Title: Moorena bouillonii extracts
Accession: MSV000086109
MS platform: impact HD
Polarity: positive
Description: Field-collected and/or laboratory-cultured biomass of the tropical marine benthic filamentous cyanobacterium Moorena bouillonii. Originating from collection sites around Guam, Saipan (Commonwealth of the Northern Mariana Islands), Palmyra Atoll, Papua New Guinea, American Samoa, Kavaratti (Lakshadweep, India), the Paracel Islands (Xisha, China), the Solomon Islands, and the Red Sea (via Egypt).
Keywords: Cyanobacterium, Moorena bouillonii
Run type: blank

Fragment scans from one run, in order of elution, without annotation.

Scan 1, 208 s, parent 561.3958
561.3946 100
375.1664 14
431.2269 3
319.0997 3
376.1649 2

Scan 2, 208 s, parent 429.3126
429.3135 100
263.0331 13
319.0964 10
375.1624 6
367.2160 3

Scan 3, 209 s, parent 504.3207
375.1651 100
319.1006 36
376.1675 27
431.2314 23
432.2322 12
487.2939 11
320.1018 9
263.0346 9
453.2135 7
377.1715 4

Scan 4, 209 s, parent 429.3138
429.3138 100
319.0999 14
375.1640 13
263.0353 12
376.1679 6
261.1234 2

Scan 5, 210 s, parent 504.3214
375.1648 100
319.0997 35
431.2298 28
263.0331 19
376.1690 16
432.2307 11
453.2132 10
320.1047 10
487.2932 7
377.1693 4
488.2982 3

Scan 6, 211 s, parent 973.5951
431.2307 100
487.2948 83
375.1646 73
488.2973 25
432.2351 21
376.1687 18
531.2614 11
433.2406 4
393.1852 3

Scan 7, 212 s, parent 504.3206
375.1644 100
319.0991 43
431.2306 31
376.1683 27
263.0334 14
487.2907 13
453.2098 12
432.2359 11
320.1074 8
377.1713 4
393.1757 4

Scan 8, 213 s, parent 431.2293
429.3128 100
319.1043 18
263.0326 15
375.1711 9
396.1994 5
264.0342 4

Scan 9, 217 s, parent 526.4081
312.2795 100
255.2200 42
375.1632 32
526.4034 18
376.1655 18
319.0969 14
102.0639 13
123.0899 13
313.2822 13
431.2260 6
338.2932 5

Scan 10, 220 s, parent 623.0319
623.0316 100
540.0038 87
477.9857 36
558.0148 31
393.9641 22
475.9903 19
455.9837 19
413.9703 14
415.9660 13
331.9432 11
541.0058 11
351.9523 8
289.9319 7
457.9805 6
353.9476 5
290.9165 5
329.9482 5
291.9272 4
287.9357 4
269.9237 4
125.9660 4
333.9401 4

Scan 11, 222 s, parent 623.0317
623.0314 100
540.0041 88
477.9856 38
558.0153 30
393.9641 21
475.9905 20
455.9824 18
413.9713 14
415.9675 13
331.9441 12
541.0066 10
351.9515 8
289.9319 7
457.9796 5
353.9479 5
290.9145 4
395.9589 4
329.9484 4
478.9835 4
291.9282 4
287.9341 4
373.9555 4

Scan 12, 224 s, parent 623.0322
623.0319 100
540.0041 86
477.9859 31
558.0150 27
393.9637 19
475.9898 18
455.9834 17
413.9714 13
415.9662 12
331.9448 10
541.0079 10
351.9518 7
289.9318 6
457.9800 5
353.9480 4
329.9485 4
269.9238 4
559.0181 4
395.9605 4
290.9166 4
291.9266 4
373.9573 3

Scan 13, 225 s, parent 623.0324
623.0317 100
540.0043 91
477.9857 36
558.0156 29
393.9643 21
475.9906 21
455.9837 17
413.9712 13
415.9665 12
331.9440 11
541.0069 10
351.9518 8
457.9801 6
289.9311 6
269.9255 4
373.9578 4
290.9159 4
333.9408 4
353.9467 4
287.9352 4
329.9490 4
291.9269 4

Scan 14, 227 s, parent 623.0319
623.0317 100
540.0041 82
477.9856 32
558.0148 28
393.9636 20
475.9901 17
455.9834 16
413.9707 12
415.9659 12
541.0068 10
331.9447 9
351.9516 7
289.9307 6
457.9781 6
353.9482 4
125.9656 4

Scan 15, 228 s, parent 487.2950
375.1646 100
319.0996 84
263.0337 49
376.1690 28
320.1041 11
431.2265 6
393.1722 4

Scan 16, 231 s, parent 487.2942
375.1643 100
319.0985 70
263.0350 30
320.1081 17
376.1646 15
432.2368 7

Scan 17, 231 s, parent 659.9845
133.0603 100
89.0281 66
177.0923 55
459.2752 32
551.3237 25

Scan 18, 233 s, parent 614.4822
133.0604 100
415.2486 56
89.0294 43
177.0916 42
371.2325 15
178.0996 14
283.2518 12

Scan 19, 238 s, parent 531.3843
531.3850 100
529.2783 1
303.1754 1
529.3550 1
349.1717 1
123.0508 1

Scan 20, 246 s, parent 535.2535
533.2781 100
329.0793 83
303.1725 68
285.1619 24
267.1503 18
304.1777 17
347.0900 16
330.0817 15
532.2638 8
321.1837 7
348.0993 3

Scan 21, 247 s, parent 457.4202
229.2006 100
211.1886 32
247.2119 32
95.0551 18
230.2030 14
212.1917 13
85.0698 11
109.0736 11
248.2141 10
103.0454 8
81.0362 7
83.0530 6
123.0909 6
159.1152 5
137.1083 5
71.0517 4
97.0709 4
89.0292 4
111.0886 4
117.0635 4
209.0633 4

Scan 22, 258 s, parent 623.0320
623.0314 100
540.0039 82
477.9857 35
558.0145 27
475.9893 18
393.9637 18
455.9830 17
415.9657 11
413.9701 11
541.0067 10
331.9451 8
351.9517 7
457.9796 6
289.9323 5
478.9861 4
269.9247 4
290.9163 4
291.9266 4
395.9596 4
373.9570 4
329.9495 4

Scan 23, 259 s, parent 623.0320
623.0317 100
540.0042 85
477.9857 34
558.0154 28
393.9641 20
475.9898 19
455.9833 17
415.9670 12
413.9711 12
331.9454 10
541.0081 9
351.9528 6
289.9320 5
457.9793 5
291.9272 4
290.9162 4
353.9471 4
269.9238 4
478.9835 4
329.9489 4

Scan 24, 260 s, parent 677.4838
677.4835 100
353.2521 4
675.4919 4

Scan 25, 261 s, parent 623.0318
623.0320 100
540.0038 82
477.9861 33
558.0149 29
475.9899 20
393.9645 20
455.9838 17
413.9715 13
415.9669 11
331.9448 10
541.0070 10
289.9310 6
457.9781 6
351.9517 6
353.9486 5
269.9241 4

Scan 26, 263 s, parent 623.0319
623.0319 100
540.0046 82
477.9855 32
558.0159 28
475.9893 20
393.9648 19
455.9849 17
413.9710 12
331.9440 11
415.9675 10
541.0064 9
351.9534 7
289.9318 5
457.9792 4
269.9235 4
353.9470 4
373.9566 4
291.9275 4

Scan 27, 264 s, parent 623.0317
623.0316 100
540.0040 86
477.9857 34
558.0159 28
475.9902 20
393.9644 19
455.9835 16
413.9711 13
415.9674 11
541.0060 11
331.9441 10
351.9513 7
289.9311 6
457.9789 5
287.9354 4
373.9578 4
353.9474 4
559.0176 4
269.9244 4

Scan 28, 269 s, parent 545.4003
545.3997 100

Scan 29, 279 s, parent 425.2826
425.2815 100
367.2191 11
114.0988 4

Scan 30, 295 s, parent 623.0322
623.0319 100
540.0040 83
477.9859 34
558.0161 28
393.9642 22
475.9901 18
455.9832 17
413.9706 12
331.9448 12
415.9666 11
541.0064 11
351.9528 7
457.9793 7
289.9312 6
353.9483 5
395.9609 4
269.9247 4
478.9839 4
291.9278 4
125.9664 4
373.9571 4

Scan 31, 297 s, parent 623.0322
623.0318 100
540.0040 90
477.9856 37
558.0151 29
393.9641 22
475.9895 21
455.9833 18
415.9673 14
413.9711 13
331.9442 11
541.0074 10
351.9518 8
289.9308 7
457.9789 6
353.9467 4
269.9234 4
395.9590 4
287.9361 4
290.9152 4
291.9276 4
478.9824 4
373.9582 4

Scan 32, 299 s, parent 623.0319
623.0312 100
540.0041 85
477.9853 34
558.0154 28
393.9640 20
475.9901 19
455.9820 17
413.9703 13
415.9664 12
331.9444 10
541.0051 9
351.9514 8
289.9319 6
457.9792 5
353.9473 4
269.9238 4
478.9845 4
287.9357 4
373.9556 4
125.9656 4
329.9487 4

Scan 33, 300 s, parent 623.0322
623.0320 100
540.0045 84
477.9861 36
558.0154 30
475.9896 22
393.9639 20
455.9830 17
413.9719 13
331.9438 11
415.9664 11
541.0057 10
351.9528 8
289.9311 6
457.9800 6
353.9485 4
395.9621 4
287.9359 4
290.9155 4
269.9247 4
291.9291 4
478.9780 4
373.9586 4

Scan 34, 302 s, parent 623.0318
623.0322 100
540.0043 89
477.9858 33
558.0151 31
393.9647 25
475.9899 23
455.9833 19
415.9677 13
413.9708 12
331.9445 12
541.0078 10
351.9512 9
457.9790 7
289.9317 6
395.9593 5
287.9366 5
353.9474 5
373.9561 5
269.9238 4
291.9271 4
290.9164 4
329.9482 4

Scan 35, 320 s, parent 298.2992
298.2979 100
102.0630 12
116.0792 11
255.2719 5

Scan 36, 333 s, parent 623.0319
623.0314 100
540.0045 91
477.9856 33
558.0153 28
475.9897 22
393.9644 21
455.9836 18
415.9661 14
413.9713 13
331.9440 10
541.0071 9
351.9512 7
289.9318 6
457.9788 5
395.9604 5
353.9478 5
269.9243 4
373.9576 4
333.9398 4
287.9353 4
478.9848 4
291.9263 4

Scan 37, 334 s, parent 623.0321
623.0316 100
540.0044 89
477.9853 33
558.0155 31
393.9644 21
455.9835 21
475.9899 21
415.9656 13
413.9716 12
331.9457 10
541.0072 10
351.9522 7
289.9322 7
457.9796 6
290.9148 4
478.9849 4
269.9243 4
333.9399 4
395.9610 4
329.9497 4
353.9483 4
287.9376 4

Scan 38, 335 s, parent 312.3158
312.3153 100
310.2999 21
268.2852 6
116.0812 5
237.0955 4
256.2461 3
228.2186 3

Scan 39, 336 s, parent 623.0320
623.0313 100
540.0044 87
477.9855 36
558.0153 31
475.9899 22
393.9646 20
455.9838 18
413.9708 13
415.9662 12
331.9443 11
541.0078 9
351.9517 9
289.9318 7
457.9774 6
290.9164 5
373.9569 4
287.9354 4
353.9477 4
333.9405 4
311.9371 4
125.9658 4
478.9811 4

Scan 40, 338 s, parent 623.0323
623.0317 100
540.0043 93
477.9864 36
558.0151 32
475.9901 23
393.9638 22
455.9826 21
413.9714 15
415.9673 12
331.9444 11
541.0066 10
351.9527 8
289.9316 7
457.9803 6
290.9157 5
373.9579 5
353.9478 4
395.9610 4
291.9262 4
478.9852 4
333.9405 4
287.9362 4

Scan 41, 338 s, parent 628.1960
355.0620 100
299.0500 47
223.0466 46
625.0358 34
284.9969 32
225.0269 28
356.0617 27
359.0176 26
371.0921 24
357.0615 17
300.0512 16
266.9891 16
372.0902 13
286.0004 13
429.0815 13
283.2557 11
373.0813 11
341.0067 10
91.0268 10
360.0288 9
224.0484 9
297.0741 8

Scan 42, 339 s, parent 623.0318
623.0315 100
540.0042 84
477.9850 33
558.0159 29
393.9639 20
475.9896 18
455.9824 17
413.9712 13
415.9664 12
331.9443 10
541.0070 10
351.9518 7
289.9314 6
457.9802 6
290.9161 4
269.9232 4
478.9868 4
287.9363 4
333.9422 4
291.9266 4
559.0177 4

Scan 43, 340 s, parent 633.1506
633.1503 100
357.0622 15
223.0519 12
356.0623 11
225.0432 11
299.0488 9
358.0663 9
355.0643 9
301.0515 7
284.9981 7
286.9961 7
361.0197 5
227.0257 4
285.9941 4
300.0482 4
373.0916 4
226.0359 3
359.0144 3
305.0141 3
167.0335 3
371.0956 3
281.0333 3

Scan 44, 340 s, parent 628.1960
355.0621 100
223.0472 60
299.0511 46
356.0602 45
284.9969 42
359.0218 30
225.0275 26
371.0921 24
357.0585 20
281.0389 20
625.0376 18
300.0499 14
429.0838 13
224.0489 12
341.0079 12
360.0175 11
73.0127 10
266.9896 10
301.0498 8
286.9965 8
285.9965 7
91.0258 6

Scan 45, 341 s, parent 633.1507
633.1494 100
357.0590 20
286.9940 11
223.0467 10
355.0611 10
356.0652 9
284.9975 9
300.0502 8
224.0483 8
299.0507 7
358.0592 7
285.9968 6
301.0489 6
225.0389 6
359.0211 5
373.0945 4
431.0819 3
226.0259 3
227.0233 3
360.0256 3
341.0086 3
297.0684 3

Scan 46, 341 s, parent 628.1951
355.0613 100
299.0505 62
223.0477 59
284.9974 44
356.0623 39
359.0188 29
225.0284 27
357.0579 24
625.0325 22
371.0916 21
300.0527 16
266.9868 14
429.0811 14
281.0378 13
286.0000 12
149.0209 11
360.0198 10
224.0466 9
301.0494 8
341.0075 8
373.0887 8
372.0945 8

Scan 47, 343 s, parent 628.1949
355.0617 100
299.0505 59
284.9987 45
223.0476 41
356.0637 33
225.0262 25
371.0954 20
359.0204 17
625.0367 16
357.0598 15
281.0397 14
73.0126 11
360.0199 11
429.0813 10
301.0450 10
226.0264 9
224.0476 9
266.9859 9
285.9982 8
167.0347 8
286.9969 7
207.0186 7

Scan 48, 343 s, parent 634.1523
634.1491 100
358.0569 8
356.0637 5
357.0609 5
224.0480 5
302.0484 4
299.0513 4
223.0440 4
632.5536 4
225.0412 4
374.0879 3
287.9974 3
355.0600 3
286.9923 3
631.4770 3
631.4167 3
105.0406 3
251.1140 3

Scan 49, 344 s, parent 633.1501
633.1481 100
355.0653 9
356.0611 9
357.0654 9
301.0492 7
284.9963 6
223.0475 6
359.0162 6
225.0260 5
225.0504 5
358.0632 5
266.9852 4
281.0385 4
300.0531 4
371.0902 3
373.0878 3
286.9965 3
631.5164 3
299.0481 3
286.0009 2
283.0394 2

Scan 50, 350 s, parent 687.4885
687.4916 100
685.4365 57
173.0798 5

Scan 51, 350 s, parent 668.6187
311.2833 100
283.2508 61
668.6182 30
312.2866 20
284.2549 16
666.5023 13
609.4528 7
622.0255 7
207.1915 6
610.4370 6
285.2573 6
67.0190 5
400.2798 5

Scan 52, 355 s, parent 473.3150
361.1841 100
305.1186 52
249.0530 24
362.1873 24
417.2489 15
306.1241 14
363.1887 4
184.8708 4
470.4376 4
471.4378 3
250.0556 3

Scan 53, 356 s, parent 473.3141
361.1842 100
305.1196 59
362.1890 28
249.0532 25
417.2487 16
306.1224 10
470.4331 5
363.1907 5
418.2544 4
250.0560 3

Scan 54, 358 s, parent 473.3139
361.1842 100
305.1190 51
249.0536 30
362.1870 25
417.2495 17
306.1242 9
470.4305 6
418.2525 5
250.0547 4
473.3175 4
363.1901 3

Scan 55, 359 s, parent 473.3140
361.1838 100
305.1189 45
249.0535 26
362.1886 26
417.2513 18
306.1228 13
470.4305 9
418.2549 6
250.0590 4
173.0152 4
473.3109 3
471.4367 3
363.1920 3

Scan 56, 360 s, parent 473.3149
361.1852 100
305.1198 69
249.0526 37
362.1881 26
417.2511 16
306.1221 15
470.4323 8
418.2494 4
250.0571 4
471.4365 4
363.1913 4

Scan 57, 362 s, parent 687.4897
687.4882 100
685.4367 73
295.1362 5
123.0158 5
383.3226 5

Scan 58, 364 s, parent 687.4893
687.4888 100
685.4373 46
369.3514 6
184.8705 4
123.0137 4
124.9925 4
253.0874 4

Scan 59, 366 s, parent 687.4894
687.4898 100
685.4384 78
156.1181 8
685.5540 8
295.1440 5
185.1127 5
349.1235 5

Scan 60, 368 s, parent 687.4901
687.4866 100
685.4391 53
119.0593 5
685.3740 5
383.3370 4
